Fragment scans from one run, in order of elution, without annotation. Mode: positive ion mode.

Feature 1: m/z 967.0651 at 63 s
strong (>30%): 922.0098 923.0073
medium (5-30%): 112.8936 150.9719 328.9721 554.6763 573.6750 575.3950 693.0500 920.1664

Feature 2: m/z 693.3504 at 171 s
strong (>30%): 693.3492
medium (5-30%): 155.0793 320.1234 382.1862 410.1769 411.1781 501.2317 606.2623 658.6257 691.7774

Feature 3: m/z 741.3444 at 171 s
strong (>30%): 527.2313 677.8190 678.3055 741.3386
medium (5-30%): 226.1216 526.2262 677.3127 693.3547 694.3692 739.4080

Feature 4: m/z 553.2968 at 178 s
strong (>30%): 325.1505 399.2246 496.2680 553.3006
medium (5-30%): 127.0878 189.0816 268.1334 326.1640 347.1165 414.1955

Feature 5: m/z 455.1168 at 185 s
strong (>30%): 455.1144
medium (5-30%): 86.0958 95.0606 106.0498 149.0214 158.0782 173.1311 329.0851 393.1129 395.1012

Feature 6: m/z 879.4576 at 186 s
strong (>30%): 300.1445 454.2286 879.4588
medium (5-30%): 219.1007 244.1252 486.2633 511.1740 779.4011 804.3668 863.4478

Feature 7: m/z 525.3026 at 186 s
strong (>30%): 127.0861 155.0809
medium (5-30%): 129.1029 215.1386 216.1427 226.1530 236.1411 254.1488 272.1613 273.1589

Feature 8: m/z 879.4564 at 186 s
strong (>30%): 879.4546
medium (5-30%): 268.1668 406.1646 410.2088 454.2257 511.2482 523.2877 565.7756 715.1664 861.4631

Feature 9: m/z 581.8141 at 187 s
strong (>30%): 143.1174 171.0721 201.1278 496.7618 497.2606 497.7726
medium (5-30%): 171.1152 286.1428 353.2129 436.2180

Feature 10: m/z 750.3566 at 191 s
strong (>30%): 189.0866 357.1755 747.3672
medium (5-30%): 87.0576 190.1136 472.2416 478.2053 520.2474 586.7756 748.3771

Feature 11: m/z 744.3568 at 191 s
strong (>30%): 189.0870 357.1781
medium (5-30%): 174.0976 205.0968 230.1197 329.1778 470.1801 485.1812 574.7423 741.3909

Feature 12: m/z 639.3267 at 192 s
strong (>30%): 496.7632 497.2638
medium (5-30%): 86.1023 253.1393 258.1422 342.1658 353.2118 357.1772 497.7641 555.2865

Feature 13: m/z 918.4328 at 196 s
strong (>30%): 274.1047 357.1798 358.1731 449.1838 461.2240 529.1956 535.2581 665.8245 854.6400 918.4250

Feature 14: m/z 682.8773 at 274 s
strong (>30%): 229.1540
medium (5-30%): 136.0744 197.1193 230.1587 234.9664 271.3138 393.2195 400.1812 443.2621 631.9803

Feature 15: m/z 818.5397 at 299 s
strong (>30%): 488.2982
medium (5-30%): 338.2561 353.2267 355.2464 467.3169 489.3028
weak (<5%): 225.1236 286.1609 431.3076 512.7621

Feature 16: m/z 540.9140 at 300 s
strong (>30%): 210.0689 352.9472 354.9445 379.0321 381.0296 382.0370 540.9159
medium (5-30%): 152.9996 202.9510 538.9169

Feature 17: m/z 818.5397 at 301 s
strong (>30%): 488.2997 489.3026
medium (5-30%): 221.1091 353.2250 367.2208 467.3130 497.4477 505.2637 521.7629 540.9151

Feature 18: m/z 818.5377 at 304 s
strong (>30%): 488.2975
medium (5-30%): 351.2108 353.2252 355.2472 412.2864 489.2998 490.3098
weak (<5%): 430.2969 431.2994 466.3143

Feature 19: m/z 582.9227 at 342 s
strong (>30%): 168.9936 352.9479 354.9459 379.0318 381.0303 538.9157 540.9149 541.9250 542.9125
medium (5-30%): 491.2082

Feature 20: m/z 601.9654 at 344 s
strong (>30%): 168.9959 354.9585 356.9586 381.0320 540.9133 541.9169 542.9123
medium (5-30%): 152.9989 170.0043 355.9629

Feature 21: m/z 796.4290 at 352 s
strong (>30%): 303.2290
medium (5-30%): 164.9197 288.2890 304.2320 321.2361 374.9020 417.1612 418.1607 419.2371 428.2423

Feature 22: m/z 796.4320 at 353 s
strong (>30%): 303.2293 304.2350
medium (5-30%): 135.0050 264.2363 338.2076 417.1606 419.2407 420.2475 420.2870 439.1919

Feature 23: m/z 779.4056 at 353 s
strong (>30%): 303.2290 304.2329
medium (5-30%): 256.2549 315.0865 321.2431 321.3272 402.8666 454.9569 495.1365 610.5438

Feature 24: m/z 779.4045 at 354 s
strong (>30%): 303.2298
medium (5-30%): 142.9377 281.2508 294.9055 304.2340 305.2388 321.2356 383.2031 499.0717 681.1913

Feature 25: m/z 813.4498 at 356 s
strong (>30%): 303.2295 417.1611
medium (5-30%): 298.2723 304.2352 401.1945 418.1630 423.1786 435.1701 435.2390 439.1447

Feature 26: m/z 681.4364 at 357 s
strong (>30%): 303.2280
medium (5-30%): 246.1011 288.2921 288.3265 305.2834 329.0908 330.9469 341.0028 358.2289 395.2416

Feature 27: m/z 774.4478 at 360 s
strong (>30%): 263.2372 281.2479 298.2762 299.2801 303.2275
medium (5-30%): 135.8446 166.1309 211.1715 360.3121 437.1993

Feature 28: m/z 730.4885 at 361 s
strong (>30%): 316.2856
medium (5-30%): 119.0864 135.0755 280.2595 298.2727 317.2880 373.2259 415.2099 453.1838
weak (<5%): 593.3334

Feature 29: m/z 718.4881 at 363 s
strong (>30%): 304.2846
medium (5-30%): 305.2870 339.2520 340.2531 437.1963
weak (<5%): 306.2871 338.2673

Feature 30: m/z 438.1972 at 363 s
strong (>30%): 438.1978
medium (5-30%): 105.0716 106.0745 110.0730 243.2101 299.2123 303.1164 315.1571 319.1929 331.2697

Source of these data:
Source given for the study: Homo sapiens
MS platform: maXis
Material: fermented food
Food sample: FF10
Project: CF Sputum vs. Food
